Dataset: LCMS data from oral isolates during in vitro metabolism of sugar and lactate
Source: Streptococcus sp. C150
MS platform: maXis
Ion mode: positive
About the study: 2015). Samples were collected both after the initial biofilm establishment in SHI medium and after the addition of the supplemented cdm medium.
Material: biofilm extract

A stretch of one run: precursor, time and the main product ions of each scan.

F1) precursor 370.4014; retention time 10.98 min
strong (>30%): 370.404
medium (5-30%): 349.003 337.406 331.016 327.231 323.234 313.934 309.198 288.978 269.940 247.944 230.248 212.238 211.965 202.220 200.116 172.072 131.081

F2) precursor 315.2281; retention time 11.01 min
strong (>30%): 315.229
medium (5-30%): 299.985 295.113 285.938 276.947 270.087 247.177 226.125 213.093 206.098 166.965 161.133 155.184 149.089 149.060 143.088 130.931 130.071

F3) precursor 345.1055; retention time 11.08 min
strong (>30%): 345.105
medium (5-30%): 156.137
weak (<5%): 343.229 335.233 325.866 314.210 312.223 309.171 305.170 304.028 299.888 276.924 270.935 223.023 184.069 140.139 124.999 105.032

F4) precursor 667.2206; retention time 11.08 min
strong (>30%): 345.106
medium (5-30%): 347.102 346.108 156.138
weak (<5%): 157.140

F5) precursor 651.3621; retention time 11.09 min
strong (>30%): 345.104
medium (5-30%): 628.334 599.713 580.919 484.348 432.163 416.779 348.110 347.103 346.247 346.107 329.245 328.230 327.230 297.240 269.084 157.141 156.138

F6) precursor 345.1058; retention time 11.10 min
strong (>30%): 345.106 156.137
weak (<5%): 343.226 335.160 311.172 303.729 303.220 300.150 295.219 284.304 246.033 219.949 177.975 163.077 157.139 153.022 105.029 98.964

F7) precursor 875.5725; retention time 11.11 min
strong (>30%): 345.106 156.138
medium (5-30%): 817.399 684.246 669.062 584.888 572.802 555.293 554.463 553.468 517.877 413.183 411.882 348.103 347.101 346.106 205.122 158.960

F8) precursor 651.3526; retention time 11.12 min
strong (>30%): 345.106
medium (5-30%): 647.540 585.875 555.150 554.850 511.209 480.026 454.827 447.931 347.104 346.107 345.976 330.242 329.244 327.232 285.241 257.214 156.138

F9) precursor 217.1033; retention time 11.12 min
strong (>30%): 217.103
medium (5-30%): 204.120 195.044 187.137 178.081 149.108 144.080 135.096 131.086 128.989 121.100 119.081
weak (<5%): 202.958

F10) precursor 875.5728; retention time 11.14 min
strong (>30%): 345.105
medium (5-30%): 791.927 755.367 728.271 724.892 532.760 395.904 360.190 346.109 345.143 336.115 329.233 259.909 172.119 156.138 145.097 135.009 100.072

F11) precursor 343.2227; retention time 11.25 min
strong (>30%): 343.224
medium (5-30%): 341.205 341.107 324.323 323.195 303.230 301.154 298.109 296.109 286.935 273.182 270.051 265.145 240.227 161.095 133.094 132.099 105.038

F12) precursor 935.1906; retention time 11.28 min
strong (>30%): 479.092 273.997
medium (5-30%): 649.314 482.089 481.084 480.092 375.097 274.996 243.029 229.079 227.079 172.117
weak (<5%): 870.484 450.901 371.020 330.007 244.033 142.026

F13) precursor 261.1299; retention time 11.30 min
strong (>30%): 261.129
medium (5-30%): 259.283 244.917 236.047 226.199 222.180 221.933 220.927 215.082 203.146 202.961 197.012 186.885 148.000 131.086 119.962 115.912 110.975

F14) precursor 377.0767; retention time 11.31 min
strong (>30%): 377.078
medium (5-30%): 375.307 375.187 374.301 336.288 295.897 294.303 272.250 248.957 246.955 156.134 144.092
weak (<5%): 331.217 310.927 304.236 207.082 186.926 170.070

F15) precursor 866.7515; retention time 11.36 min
strong (>30%): 554.464 553.458 336.286
medium (5-30%): 798.826 622.020 555.277 498.541 495.121 493.793 408.874 392.920 378.316 357.137 338.100 337.292 333.305 195.003 142.028

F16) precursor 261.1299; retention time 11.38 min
strong (>30%): 261.128
medium (5-30%): 259.245 259.180 259.120 247.130 222.180 203.137 200.066 174.895 146.915 107.968

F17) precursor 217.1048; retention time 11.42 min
strong (>30%): 217.105
medium (5-30%): 199.039 186.994 172.111 171.999 165.090 135.931 110.973

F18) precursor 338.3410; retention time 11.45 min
strong (>30%): 172.115 116.052
medium (5-30%): 173.117
weak (<5%): 331.212 319.051 303.306 277.083 254.240 253.953 253.183 174.111 150.129 117.054

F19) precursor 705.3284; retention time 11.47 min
strong (>30%): 367.238
medium (5-30%): 369.234 368.242 365.135 363.079 362.085 361.084 184.072 174.112 172.115
weak (<5%): 703.564 644.008 367.754 367.319 365.083 364.081 173.116 116.054

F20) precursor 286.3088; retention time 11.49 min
strong (>30%): 286.310
medium (5-30%): 281.146 273.121 269.225 244.188 222.898 214.132 204.185 203.183 199.140 180.068 171.118 161.130 157.102 147.117 141.048 123.078 107.964

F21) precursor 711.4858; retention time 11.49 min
strong (>30%): 367.238
medium (5-30%): 709.380 644.003 632.787 623.301 572.622 475.185 412.985 412.302 400.148 375.164 373.300 373.193 369.238 368.240 287.059 172.112 156.142

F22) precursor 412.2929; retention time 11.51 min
strong (>30%): 412.294 376.316 282.279
medium (5-30%): 392.064 391.225 377.321 372.774 372.259 355.210 352.257 342.192 341.252 330.249 283.282 271.912 236.038 161.009 135.002

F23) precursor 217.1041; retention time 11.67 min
strong (>30%): 217.103
medium (5-30%): 215.263 215.152 199.138 195.128 187.002 177.020 176.898 174.924 171.120 159.910 143.088 119.005
weak (<5%): 146.958 116.964

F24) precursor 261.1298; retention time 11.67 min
strong (>30%): 261.130 259.203
medium (5-30%): 258.115 226.113 222.180 212.101 203.139 172.119
weak (<5%): 228.778

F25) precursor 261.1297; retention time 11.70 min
strong (>30%): 261.131
medium (5-30%): 259.280 259.207 259.155 259.097 222.182 221.128 203.137 189.008 160.989 135.977 121.065
weak (<5%): 107.970

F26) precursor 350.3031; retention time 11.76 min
strong (>30%): 309.217
medium (5-30%): 350.304 339.239 330.003 328.233 327.233 310.223 308.255 307.269 271.896 262.259 261.181 231.922 218.908 184.073 174.895 140.142 130.037

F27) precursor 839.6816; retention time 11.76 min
strong (>30%): 554.460 553.459
medium (5-30%): 836.663 835.679 679.538 657.601 653.418 652.580 617.268 555.461 554.030 470.826 464.886 464.225 440.911 384.890 309.219 184.076

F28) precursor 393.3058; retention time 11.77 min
strong (>30%): 393.308
medium (5-30%): 391.087 371.257 358.251 358.014 355.184 339.000 328.876 310.993 299.902 294.929 264.271 227.219 226.214 217.057 180.955 167.032 125.001

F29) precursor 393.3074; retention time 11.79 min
strong (>30%): 393.307 226.216
medium (5-30%): 384.273 372.271 371.261 362.259 344.427 340.365 328.090 284.274 282.280 271.250 264.271 256.003 228.221 227.212 179.054 119.089

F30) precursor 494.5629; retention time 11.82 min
strong (>30%): 494.564
medium (5-30%): 492.359 467.292 456.798 453.232 452.004 451.281 437.237 424.182 410.288 373.281 346.191 345.236 327.243 270.975 172.109 142.983 140.064
